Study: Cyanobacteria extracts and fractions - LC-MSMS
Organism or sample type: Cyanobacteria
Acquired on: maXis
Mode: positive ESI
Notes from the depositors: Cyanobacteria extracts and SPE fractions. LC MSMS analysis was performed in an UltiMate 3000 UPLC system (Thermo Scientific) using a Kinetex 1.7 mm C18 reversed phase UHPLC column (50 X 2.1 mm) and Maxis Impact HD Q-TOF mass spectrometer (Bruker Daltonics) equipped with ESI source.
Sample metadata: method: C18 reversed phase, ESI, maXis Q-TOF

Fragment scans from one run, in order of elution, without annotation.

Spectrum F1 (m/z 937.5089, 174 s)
**vs (> 70 %)** 386.2004
**s (30–70 %)** 209.1088
**m (10–30 %)** 150.0664; 168.0789; 181.1114; 269.1357; 387.2019; 417.2072; 435.2169; 469.2386; 937.5097
**w (≤ 10 %)** 153.1139; 274.1288; 436.2208

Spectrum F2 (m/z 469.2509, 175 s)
**vs (> 70 %)** 140.0817; 150.0669
**s (30–70 %)** 136.0847; 168.0794
**m (10–30 %)** 70.0287; 151.0727; 181.1117; 268.1140; 269.1339; 295.1516; 358.2079; 367.2079; 417.2028; 435.2152

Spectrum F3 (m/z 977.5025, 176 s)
**vs (> 70 %)** 977.5004
**w (≤ 10 %)** 355.1742; 357.1912; 497.2368; 497.7386; 498.2253; 506.2339; 644.0027; 933.4696; 934.4614; 959.4922; 960.4943; 974.5002; 975.0001

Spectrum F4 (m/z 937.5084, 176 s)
**vs (> 70 %)** 386.2023
**s (30–70 %)** 209.1084
**m (10–30 %)** 150.0666; 168.0787; 210.1211; 295.1506; 387.2093; 435.2176; 937.5132
**w (≤ 10 %)** 181.1134; 264.1574; 269.1360; 274.1298; 417.2069

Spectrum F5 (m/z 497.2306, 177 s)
**vs (> 70 %)** 497.2302
**s (30–70 %)** 150.0676; 274.1298
**m (10–30 %)** 168.0786; 336.1457; 350.1386; 359.1557; 438.6863; 475.2155; 488.2252
**w (≤ 10 %)** 275.1341; 293.1067; 302.1155; 390.1534

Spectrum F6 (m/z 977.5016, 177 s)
**vs (> 70 %)** 977.5049
**m (10–30 %)** 357.1934; 644.0109
**w (≤ 10 %)** 339.1968; 355.1713; 356.1795; 598.3917; 622.0264; 753.6115; 818.6212; 960.5042

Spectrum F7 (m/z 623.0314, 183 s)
**vs (> 70 %)** 540.0041; 623.0316
**m (10–30 %)** 393.9628; 413.9712; 415.9657; 455.9829; 475.9907; 477.9851; 541.0065; 558.0148
**w (≤ 10 %)** 289.9310; 331.9437; 351.9505; 457.9766

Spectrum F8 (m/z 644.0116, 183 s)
**vs (> 70 %)** 644.0128
**s (30–70 %)** 602.0232
**w (≤ 10 %)** 318.8671; 506.5771; 637.9642

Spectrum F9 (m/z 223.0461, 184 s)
**vs (> 70 %)** 207.0137; 208.9930
**s (30–70 %)** 190.9811
**m (10–30 %)** 169.0114
**w (≤ 10 %)** 91.0198; 148.9851; 150.9950; 191.9818; 192.9785; 194.9729; 196.9568; 208.0174; 210.9901; 214.9681

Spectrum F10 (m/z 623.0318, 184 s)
**vs (> 70 %)** 540.0038; 623.0321
**m (10–30 %)** 331.9443; 393.9635; 413.9705; 415.9659; 455.9815; 475.9890; 477.9845; 558.0154
**w (≤ 10 %)** 289.9303; 351.9515; 457.9785; 541.0071

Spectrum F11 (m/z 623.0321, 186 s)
**vs (> 70 %)** 540.0042; 623.0314
**s (30–70 %)** 477.9850
**m (10–30 %)** 393.9632; 413.9691; 415.9660; 455.9823; 475.9891; 558.0150
**w (≤ 10 %)** 289.9308; 331.9442; 351.9511; 457.9792; 541.0074

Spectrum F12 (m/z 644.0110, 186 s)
**vs (> 70 %)** 644.0125
**s (30–70 %)** 602.0208
**m (10–30 %)** 622.0195
**w (≤ 10 %)** 115.0491; 262.9121; 308.9607; 480.8627

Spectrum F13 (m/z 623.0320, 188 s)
**vs (> 70 %)** 540.0042; 623.0316
**s (30–70 %)** 477.9855
**m (10–30 %)** 393.9644; 413.9697; 415.9663; 455.9823; 475.9902; 558.0150
**w (≤ 10 %)** 289.9308; 331.9431; 351.9504; 457.9788; 541.0043

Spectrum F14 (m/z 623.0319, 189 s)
**vs (> 70 %)** 540.0038; 623.0315
**m (10–30 %)** 393.9637; 413.9704; 455.9828; 475.9901; 477.9856; 558.0154
**w (≤ 10 %)** 289.9294; 331.9447; 351.9514; 415.9662; 457.9801; 541.0070

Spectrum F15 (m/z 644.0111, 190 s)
**vs (> 70 %)** 644.0103
**s (30–70 %)** 602.0249
**w (≤ 10 %)** 327.2158; 336.8711; 471.3564; 510.8435; 536.8996

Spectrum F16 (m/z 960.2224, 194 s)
**vs (> 70 %)** 644.0094
**s (30–70 %)** 339.1832
**m (10–30 %)** 340.1858; 341.1987; 357.1927; 645.0096
**w (≤ 10 %)** 342.2071; 420.1899; 572.0615; 622.0335; 682.1094

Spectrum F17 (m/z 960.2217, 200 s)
**vs (> 70 %)** 644.0117
**s (30–70 %)** 339.1827
**m (10–30 %)** 340.1904; 357.1919; 645.0179
**w (≤ 10 %)** 158.9423; 226.9356; 341.2009; 342.2024; 358.2065; 622.0205; 644.7796

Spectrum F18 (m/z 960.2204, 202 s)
**vs (> 70 %)** 644.0126
**s (30–70 %)** 339.1832
**m (10–30 %)** 340.1842; 341.1988; 357.1944; 645.0192
**w (≤ 10 %)** 517.8854; 646.0298

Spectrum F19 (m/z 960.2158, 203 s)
**vs (> 70 %)** 644.0078
**s (30–70 %)** 339.1827
**m (10–30 %)** 341.1996; 357.1937; 645.0200
**w (≤ 10 %)** 305.8898; 340.1809; 342.1919; 343.2126; 510.2465; 594.9591; 660.8557; 860.9021

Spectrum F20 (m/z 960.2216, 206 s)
**vs (> 70 %)** 644.0126
**s (30–70 %)** 339.1821
**m (10–30 %)** 340.1874; 341.1982; 357.1958
**w (≤ 10 %)** 79.0177; 321.1541; 341.1695; 342.2046; 622.0233; 645.0286; 646.0091

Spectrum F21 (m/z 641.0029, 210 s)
**vs (> 70 %)** 602.0261
**s (30–70 %)** 603.0140; 622.0264; 640.9988
**m (10–30 %)** 79.0205

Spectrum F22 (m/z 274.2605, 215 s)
**vs (> 70 %)** 274.2592
**m (10–30 %)** 256.2486
**w (≤ 10 %)** 84.9270; 88.0427; 99.9561; 102.0605; 106.0544; 117.9670; 140.8921; 224.9199; 228.9381; 230.2294; 231.2346; 257.2542

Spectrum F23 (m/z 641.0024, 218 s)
**vs (> 70 %)** 602.0225
**m (10–30 %)** 398.9720; 517.9992; 518.4330; 532.7771

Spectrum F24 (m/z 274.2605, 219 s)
**vs (> 70 %)** 274.2596
**m (10–30 %)** 256.2491
**w (≤ 10 %)** 84.9277; 88.0432; 102.0592; 105.0071; 106.0568; 114.8873; 158.9028; 171.9454; 176.9222; 214.9040; 257.2533

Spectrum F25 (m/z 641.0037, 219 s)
**vs (> 70 %)** 602.0217
**s (30–70 %)** 622.0285
**m (10–30 %)** 377.4162; 506.9002; 538.3588; 603.0256; 641.0067

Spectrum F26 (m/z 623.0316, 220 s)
**vs (> 70 %)** 540.0037; 623.0319
**s (30–70 %)** 477.9845
**m (10–30 %)** 331.9435; 393.9638; 413.9699; 415.9659; 455.9823; 475.9891; 558.0148
**w (≤ 10 %)** 289.9304; 351.9503; 457.9784; 541.0049

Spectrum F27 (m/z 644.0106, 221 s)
**vs (> 70 %)** 644.0120
**m (10–30 %)** 602.0221
**w (≤ 10 %)** 582.0193; 622.0325

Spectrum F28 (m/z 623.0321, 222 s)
**vs (> 70 %)** 540.0042; 623.0316
**s (30–70 %)** 477.9852
**m (10–30 %)** 393.9628; 413.9701; 415.9651; 455.9816; 475.9900; 558.0151
**w (≤ 10 %)** 289.9318; 331.9439; 351.9507; 457.9781; 541.0058

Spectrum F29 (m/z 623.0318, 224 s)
**vs (> 70 %)** 540.0041; 623.0318
**s (30–70 %)** 477.9854
**m (10–30 %)** 393.9641; 413.9702; 415.9654; 455.9833; 475.9906; 558.0164
**w (≤ 10 %)** 289.9296; 331.9442; 351.9514; 457.9783; 541.0078

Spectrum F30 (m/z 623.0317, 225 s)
**vs (> 70 %)** 540.0039; 623.0315
**s (30–70 %)** 477.9850
**m (10–30 %)** 331.9435; 393.9636; 413.9702; 415.9667; 455.9834; 475.9897; 541.0051; 558.0160
**w (≤ 10 %)** 289.9308; 351.9517; 457.9785

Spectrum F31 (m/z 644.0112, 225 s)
**vs (> 70 %)** 644.0138
**m (10–30 %)** 602.0114
**w (≤ 10 %)** 517.9986; 562.0090; 603.0176; 622.0342; 637.9866; 639.9692

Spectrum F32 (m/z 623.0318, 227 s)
**vs (> 70 %)** 540.0037; 623.0317
**s (30–70 %)** 477.9855
**m (10–30 %)** 393.9637; 413.9702; 415.9662; 455.9823; 475.9894; 558.0150
**w (≤ 10 %)** 289.9294; 331.9442; 351.9511; 457.9800; 541.0069

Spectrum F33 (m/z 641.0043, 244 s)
**vs (> 70 %)** 602.0171
**s (30–70 %)** 622.0248
**m (10–30 %)** 330.9362; 364.8158

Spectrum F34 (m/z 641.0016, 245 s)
**vs (> 70 %)** 602.0205
**m (10–30 %)** 158.9381; 256.9036; 268.9959

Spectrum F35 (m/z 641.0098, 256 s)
**vs (> 70 %)** 602.0192
**m (10–30 %)** 224.9315; 283.0078; 359.2463; 461.1940; 518.1786; 532.8068; 539.9987; 622.0261; 641.0033

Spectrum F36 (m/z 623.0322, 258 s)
**vs (> 70 %)** 540.0042; 623.0316
**m (10–30 %)** 393.9633; 413.9705; 415.9649; 455.9824; 475.9901; 477.9860; 558.0153
**w (≤ 10 %)** 289.9310; 331.9436; 351.9513; 457.9780; 541.0049

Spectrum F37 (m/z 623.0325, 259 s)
**vs (> 70 %)** 540.0040; 623.0320
**s (30–70 %)** 477.9858
**m (10–30 %)** 393.9634; 413.9707; 415.9657; 455.9828; 475.9898; 558.0154
**w (≤ 10 %)** 289.9309; 331.9440; 351.9498; 457.9785; 541.0072

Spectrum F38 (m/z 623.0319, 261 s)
**vs (> 70 %)** 540.0038; 623.0322
**s (30–70 %)** 477.9852
**m (10–30 %)** 331.9437; 393.9630; 413.9705; 415.9661; 455.9828; 475.9893; 541.0059; 558.0154
**w (≤ 10 %)** 289.9306; 351.9511; 457.9789

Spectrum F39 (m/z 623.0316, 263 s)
**vs (> 70 %)** 540.0041; 623.0308
**s (30–70 %)** 477.9858
**m (10–30 %)** 393.9633; 413.9708; 415.9654; 455.9826; 475.9892; 558.0154
**w (≤ 10 %)** 289.9303; 331.9442; 351.9502; 457.9803; 541.0076

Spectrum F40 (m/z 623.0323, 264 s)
**vs (> 70 %)** 540.0041; 623.0329
**s (30–70 %)** 477.9854
**m (10–30 %)** 393.9632; 413.9701; 415.9655; 455.9829; 475.9894; 558.0161
**w (≤ 10 %)** 289.9300; 331.9436; 351.9504; 457.9777; 541.0066

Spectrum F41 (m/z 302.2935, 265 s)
**vs (> 70 %)** 302.2937
**m (10–30 %)** 284.2788
**w (≤ 10 %)** 70.0291; 88.0413; 102.0597; 106.0565; 112.9622; 164.9592; 197.1110; 227.9760; 285.2845

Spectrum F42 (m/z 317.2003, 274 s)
**vs (> 70 %)** 225.0255
**s (30–70 %)** 207.0141
**m (10–30 %)** 119.0578; 223.0472; 226.0256; 227.0262
**w (≤ 10 %)** 93.0376; 159.0933; 173.1103; 197.1169; 208.9961; 281.0340; 283.0186; 299.0497

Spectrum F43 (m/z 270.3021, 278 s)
**vs (> 70 %)** 270.3017
**m (10–30 %)** 186.2012
**w (≤ 10 %)** 102.0974; 111.0146; 120.9981; 130.9741; 131.0585; 158.9022; 160.8990; 184.1837; 185.1868; 187.2054; 206.9092; 226.2323

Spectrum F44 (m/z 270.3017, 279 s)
**vs (> 70 %)** 270.3011
**m (10–30 %)** 186.2023
**w (≤ 10 %)** 85.0677; 97.9584; 102.0961; 103.1003; 114.0984; 132.9021; 158.9057; 184.1846; 187.2044; 226.2388

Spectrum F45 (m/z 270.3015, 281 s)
**vs (> 70 %)** 270.3018
**m (10–30 %)** 186.2011
**w (≤ 10 %)** 84.9267; 102.0974; 130.9730; 160.8971; 178.9126; 184.1844; 187.2057; 194.9281; 206.9105

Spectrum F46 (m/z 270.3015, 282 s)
**vs (> 70 %)** 270.3017
**m (10–30 %)** 186.2009
**w (≤ 10 %)** 84.9267; 85.0670; 102.0970; 148.9877; 158.1669; 158.9033; 184.1854; 187.2058; 204.8614; 206.9056; 226.2363

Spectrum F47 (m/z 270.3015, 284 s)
**vs (> 70 %)** 270.3012
**m (10–30 %)** 186.2002
**w (≤ 10 %)** 114.8892; 158.1684; 176.9155; 184.1878; 186.9007; 187.2042; 205.0237; 206.9083; 224.9210

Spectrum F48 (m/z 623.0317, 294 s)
**vs (> 70 %)** 540.0040; 623.0317
**s (30–70 %)** 477.9854
**m (10–30 %)** 331.9437; 393.9634; 413.9698; 415.9666; 455.9816; 475.9904; 541.0074; 558.0146
**w (≤ 10 %)** 289.9315; 351.9512; 457.9790

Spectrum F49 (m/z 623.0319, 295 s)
**vs (> 70 %)** 540.0041; 623.0319
**s (30–70 %)** 477.9855
**m (10–30 %)** 393.9634; 413.9703; 415.9652; 455.9823; 475.9901; 558.0153
**w (≤ 10 %)** 289.9299; 331.9437; 351.9517; 457.9788; 541.0060

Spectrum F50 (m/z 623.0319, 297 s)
**vs (> 70 %)** 540.0034; 623.0317
**s (30–70 %)** 477.9854
**m (10–30 %)** 331.9432; 393.9632; 413.9706; 415.9656; 455.9823; 475.9909; 558.0139
**w (≤ 10 %)** 289.9302; 351.9515; 457.9772; 541.0065

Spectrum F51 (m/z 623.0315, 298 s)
**vs (> 70 %)** 540.0037; 623.0323
**s (30–70 %)** 477.9849
**m (10–30 %)** 393.9628; 413.9707; 415.9656; 455.9833; 475.9894; 558.0149
**w (≤ 10 %)** 289.9314; 331.9435; 351.9504; 457.9778; 541.0068

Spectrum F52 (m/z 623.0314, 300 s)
**vs (> 70 %)** 540.0039; 623.0313
**m (10–30 %)** 393.9637; 413.9705; 415.9665; 455.9827; 475.9891; 477.9856; 541.0066; 558.0148
**w (≤ 10 %)** 289.9303; 331.9428; 351.9510; 373.9547

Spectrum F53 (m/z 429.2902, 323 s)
**vs (> 70 %)** 148.0356
**s (30–70 %)** 102.0242
**m (10–30 %)** 116.0060; 282.2287
**w (≤ 10 %)** 88.0082; 141.0387; 149.0378; 166.9202; 187.0526; 211.1881; 219.0814; 254.2316; 367.1832; 427.1974

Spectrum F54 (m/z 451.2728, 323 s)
**vs (> 70 %)** 170.0195; 451.2728
**m (10–30 %)** 322.2260
**w (≤ 10 %)** 128.9272; 171.0240; 180.0064; 241.0595; 304.2098; 323.2274; 339.0704; 347.2574; 389.2650; 410.9256; 419.2445

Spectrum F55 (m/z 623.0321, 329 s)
**vs (> 70 %)** 540.0044; 623.0316
**s (30–70 %)** 477.9851
**m (10–30 %)** 393.9634; 413.9707; 415.9660; 455.9836; 475.9894; 541.0065; 558.0153
**w (≤ 10 %)** 289.9314; 331.9436; 351.9500; 457.9783

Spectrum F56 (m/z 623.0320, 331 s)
**vs (> 70 %)** 540.0039; 623.0312
**s (30–70 %)** 477.9852
**m (10–30 %)** 393.9624; 415.9661; 455.9818; 475.9895; 558.0150
**w (≤ 10 %)** 289.9308; 331.9437; 351.9509; 413.9702; 457.9795; 541.0049

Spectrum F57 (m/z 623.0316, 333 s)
**vs (> 70 %)** 540.0037; 623.0310
**m (10–30 %)** 393.9631; 413.9711; 455.9815; 475.9887; 477.9842; 558.0158
**w (≤ 10 %)** 289.9297; 331.9438; 351.9509; 415.9653; 457.9776; 541.0062

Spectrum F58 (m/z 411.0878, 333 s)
**vs (> 70 %)** 411.0868
**w (≤ 10 %)** 90.9446; 130.9778; 145.0310; 227.0238; 308.8396

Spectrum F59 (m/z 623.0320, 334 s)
**vs (> 70 %)** 540.0039; 623.0319
**s (30–70 %)** 477.9855
**m (10–30 %)** 331.9431; 393.9631; 413.9706; 415.9663; 455.9825; 475.9911; 541.0068; 558.0149
**w (≤ 10 %)** 289.9293; 351.9509; 457.9792

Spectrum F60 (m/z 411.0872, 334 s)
**vs (> 70 %)** 411.0890
**w (≤ 10 %)** 306.8811; 376.8120

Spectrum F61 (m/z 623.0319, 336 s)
**vs (> 70 %)** 540.0038; 623.0315
**s (30–70 %)** 477.9857
**m (10–30 %)** 393.9629; 413.9709; 415.9674; 455.9822; 475.9902; 541.0059; 558.0154
**w (≤ 10 %)** 289.9293; 331.9437; 351.9507; 457.9800

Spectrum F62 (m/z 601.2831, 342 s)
**vs (> 70 %)** 521.3221
**s (30–70 %)** 522.3242
**m (10–30 %)** 142.9126
**w (≤ 10 %)** 162.8934; 396.8854; 420.8900; 426.8848; 503.3126; 504.3134; 523.3191; 558.0177

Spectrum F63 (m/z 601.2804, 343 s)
**vs (> 70 %)** 521.3226
**s (30–70 %)** 522.3237
**m (10–30 %)** 142.9137
**w (≤ 10 %)** 97.0696; 172.0844; 194.9149; 262.9132; 330.9000; 503.3169; 521.2027; 521.2562; 523.3304; 558.0113; 558.3982

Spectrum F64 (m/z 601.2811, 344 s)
**vs (> 70 %)** 521.3220
**m (10–30 %)** 142.9129; 522.3243; 523.3222
**w (≤ 10 %)** 503.3079; 524.3282

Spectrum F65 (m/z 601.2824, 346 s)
**vs (> 70 %)** 521.3221
**s (30–70 %)** 522.3256
**m (10–30 %)** 142.9125
**w (≤ 10 %)** 160.9264; 503.3137; 523.3250; 524.3281

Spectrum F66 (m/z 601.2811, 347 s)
**vs (> 70 %)** 521.3214
**m (10–30 %)** 142.9136; 522.3279
**w (≤ 10 %)** 160.9244; 503.3057; 523.3236; 524.3251

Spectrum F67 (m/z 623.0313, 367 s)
**vs (> 70 %)** 540.0035; 623.0319
**s (30–70 %)** 477.9850
**m (10–30 %)** 331.9415; 393.9641; 413.9708; 415.9654; 455.9826; 475.9894; 541.0084; 558.0140
**w (≤ 10 %)** 289.9311; 351.9511; 457.9768

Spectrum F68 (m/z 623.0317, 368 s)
**vs (> 70 %)** 540.0035; 623.0321
**s (30–70 %)** 477.9852
**m (10–30 %)** 393.9633; 413.9704; 415.9657; 455.9822; 475.9889; 541.0079; 558.0146
**w (≤ 10 %)** 289.9296; 331.9435; 351.9507; 457.9805

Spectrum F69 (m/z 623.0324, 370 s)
**vs (> 70 %)** 540.0036; 623.0312
**s (30–70 %)** 477.9853
**m (10–30 %)** 393.9633; 413.9711; 415.9659; 455.9822; 475.9893; 558.0148
**w (≤ 10 %)** 289.9305; 331.9437; 351.9515; 457.9785; 541.0071

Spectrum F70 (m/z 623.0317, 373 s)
**vs (> 70 %)** 540.0037; 623.0313
**s (30–70 %)** 477.9848
**m (10–30 %)** 331.9431; 393.9637; 413.9689; 415.9658; 455.9822; 475.9890; 558.0156
**w (≤ 10 %)** 289.9300; 351.9512; 457.9797; 541.0065

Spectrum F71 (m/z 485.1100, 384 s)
**vs (> 70 %)** 485.1090
**w (≤ 10 %)** 158.9402; 230.8748; 246.8795

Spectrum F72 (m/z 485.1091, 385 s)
**vs (> 70 %)** 485.1087
**w (≤ 10 %)** 303.0472

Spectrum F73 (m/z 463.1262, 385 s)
**vs (> 70 %)** 223.0465; 225.0260; 299.0499
**s (30–70 %)** 281.0374; 300.0508
**m (10–30 %)** 149.0206; 207.0132; 224.0478; 226.0264; 227.0262; 282.0389; 284.9966; 301.0464; 355.0609

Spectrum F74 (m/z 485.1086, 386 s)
**vs (> 70 %)** 485.1081
**w (≤ 10 %)** 118.9811; 228.8992; 301.0452; 308.8551

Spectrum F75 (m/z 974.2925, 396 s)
**vs (> 70 %)** 353.2560; 644.0121
**m (10–30 %)** 354.2664
**w (≤ 10 %)** 226.9351; 265.0912; 355.2661; 585.1810; 645.0151; 925.0966

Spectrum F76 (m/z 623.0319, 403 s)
**vs (> 70 %)** 540.0040; 623.0318
**s (30–70 %)** 477.9862
**m (10–30 %)** 393.9632; 413.9695; 415.9666; 455.9820; 475.9893; 558.0151
**w (≤ 10 %)** 289.9308; 331.9437; 351.9508; 457.9786; 541.0063

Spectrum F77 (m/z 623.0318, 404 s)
**vs (> 70 %)** 540.0038; 623.0320
**s (30–70 %)** 477.9850; 558.0156
**m (10–30 %)** 331.9430; 393.9639; 413.9699; 415.9674; 455.9819; 475.9890; 541.0073
**w (≤ 10 %)** 289.9310; 351.9511; 457.9772

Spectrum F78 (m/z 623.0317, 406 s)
**vs (> 70 %)** 540.0043; 623.0315
**s (30–70 %)** 477.9856
**m (10–30 %)** 393.9633; 413.9712; 455.9826; 475.9897; 558.0154
**w (≤ 10 %)** 289.9305; 331.9434; 351.9504; 415.9665; 457.9782; 541.0060

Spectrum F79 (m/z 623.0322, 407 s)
**vs (> 70 %)** 540.0040; 623.0322
**s (30–70 %)** 477.9858
**m (10–30 %)** 331.9438; 393.9631; 413.9696; 415.9659; 455.9831; 475.9890; 541.0071; 558.0150
**w (≤ 10 %)** 289.9304; 351.9510; 457.9786

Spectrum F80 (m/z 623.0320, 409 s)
**vs (> 70 %)** 540.0042; 623.0327
**s (30–70 %)** 477.9858
**m (10–30 %)** 393.9633; 413.9708; 415.9665; 455.9824; 475.9896; 558.0149
**w (≤ 10 %)** 289.9308; 331.9427; 351.9517; 457.9779; 541.0046

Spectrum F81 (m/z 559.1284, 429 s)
**vs (> 70 %)** 559.1292
**w (≤ 10 %)** 80.9139; 90.9459; 128.9263; 158.9417; 184.8686; 226.9373

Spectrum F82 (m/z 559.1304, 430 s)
**vs (> 70 %)** 559.1301
**w (≤ 10 %)** 225.0286; 286.9949; 299.0507; 301.0459; 357.0624

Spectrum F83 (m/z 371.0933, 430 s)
**vs (> 70 %)** 284.9960
**s (30–70 %)** 266.9850; 299.0492
**m (10–30 %)** 73.0103; 91.0244; 167.0347; 268.9665; 281.0367; 285.9959; 286.9930
**w (≤ 10 %)** 149.0199; 267.9876; 269.9680; 303.0056

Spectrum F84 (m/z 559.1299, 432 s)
**vs (> 70 %)** 559.1289
**w (≤ 10 %)** 128.9270; 175.0101; 223.0475; 225.0250; 227.0229; 356.0702; 357.0341; 430.8532

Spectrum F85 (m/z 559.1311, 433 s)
**vs (> 70 %)** 559.1304
**w (≤ 10 %)** 90.9434; 158.9415; 216.8995; 226.9342; 287.9037; 352.8799

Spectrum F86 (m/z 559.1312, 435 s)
**vs (> 70 %)** 559.1279
**w (≤ 10 %)** 80.9138; 82.9109; 216.9079; 223.0515; 226.9350; 242.8296; 301.2011

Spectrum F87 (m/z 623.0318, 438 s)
**vs (> 70 %)** 540.0041; 623.0323
**s (30–70 %)** 477.9858; 558.0163
**m (10–30 %)** 331.9436; 393.9633; 413.9709; 415.9653; 455.9830; 475.9894
**w (≤ 10 %)** 287.9352; 351.9507; 457.9789; 541.0057

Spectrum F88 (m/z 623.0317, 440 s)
**vs (> 70 %)** 540.0045; 623.0322
**s (30–70 %)** 477.9853
**m (10–30 %)** 331.9442; 393.9629; 413.9720; 415.9661; 455.9819; 475.9900; 558.0153
**w (≤ 10 %)** 289.9309; 351.9519; 457.9787; 541.0085

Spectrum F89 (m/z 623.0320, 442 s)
**vs (> 70 %)** 540.0035; 623.0312
**s (30–70 %)** 477.9848
**m (10–30 %)** 393.9620; 413.9701; 415.9655; 455.9819; 475.9881; 558.0143
**w (≤ 10 %)** 289.9292; 331.9439; 351.9506; 457.9778; 541.0080

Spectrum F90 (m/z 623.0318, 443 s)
**vs (> 70 %)** 540.0039; 623.0318
**s (30–70 %)** 477.9845
**m (10–30 %)** 331.9434; 393.9633; 413.9698; 415.9658; 455.9812; 475.9900; 558.0156
**w (≤ 10 %)** 289.9300; 351.9523; 457.9791; 541.0065

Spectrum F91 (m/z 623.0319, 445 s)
**vs (> 70 %)** 540.0040; 623.0311
**m (10–30 %)** 393.9625; 413.9702; 415.9658; 455.9823; 475.9891; 477.9857; 558.0153
**w (≤ 10 %)** 289.9305; 331.9443; 351.9516; 457.9807; 541.0056
